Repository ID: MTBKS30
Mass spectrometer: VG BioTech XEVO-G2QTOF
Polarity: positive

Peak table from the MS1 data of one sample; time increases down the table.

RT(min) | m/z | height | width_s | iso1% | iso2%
4.31 | 182.986 | 1.6e2 | 3 | - | -
4.31 | 765.152 | 1.2e2 | 6 | - | -
4.32 | 638.178 | 1.4e2 | 5 | - | -
4.35 | 410.163 | 1.3e2 | 8 | - | -
4.36 | 342.134 | 3.4e2 | 4 | - | -
4.36 | 405.122 | 2.4e2 | 5 | - | -
4.36 | 130.967 | 2.3e2 | 6 | - | -
4.36 | 173.131 | 2.0e2 | 7 | - | -
4.36 | 155.109 | 1.2e2 | 4 | - | -
4.37 | 134.099 | 2.5e2 | 5 | - | -
4.37 | 171.989 | 1.7e2 | 6 | - | -
4.37 | 135.080 | 1.4e2 | 2 | - | -
4.38 | 149.130 | 2.8e2 | 6 | - | -
4.39 | 149.134 | 2.3e2 | 4 | - | -
4.39 | 563.195 | 2.1e2 | 7 | - | -
4.39 | 112.017 | 2.0e2 | 9 | - | -
4.39 | 233.115 | 1.4e2 | 2 | - | -
4.40 | 288.064 | 2.8e2 | 4 | - | -
4.40 | 606.249 | 1.3e2 | 3 | - | -
4.41 | 141.091 | 3.1e2 | 8 | - | -
4.41 | 251.131 | 1.8e2 | 2 | - | -
4.41 | 188.955 | 1.3e2 | 9 | - | -
4.42 | 163.039 | 2.7e2 | 8 | - | -
4.42 | 375.237 | 1.7e2 | 4 | - | -
4.42 | 469.139 | 1.1e2 | 6 | - | -
4.43 | 930.680 | 3.3e2 | 2 | - | -
4.43 | 130.048 | 1.4e2 | 8 | - | -
4.43 | 113.962 | 1.3e2 | 3 | - | -
4.43 | 930.919 | 2.7e2 | 3 | - | -
4.43 | 151.112 | 2.4e2 | 3 | - | -
4.43 | 931.405 | 2.3e2 | 3 | - | -
4.43 | 128.952 | 2.1e2 | 2 | - | -
4.43 | 163.147 | 1.9e2 | 3 | - | -
4.43 | 931.163 | 1.9e2 | 5 | - | -
4.43 | 469.160 | 1.6e2 | 3 | - | -
4.43 | 154.990 | 1.5e2 | 8 | - | -
4.43 | 111.520 | 1.3e2 | 7 | - | -
4.44 | 744.951 | 3.4e2 | 5 | - | -
4.44 | 745.525 | 3.4e2 | 2 | - | -
4.44 | 745.338 | 2.8e2 | 5 | - | -
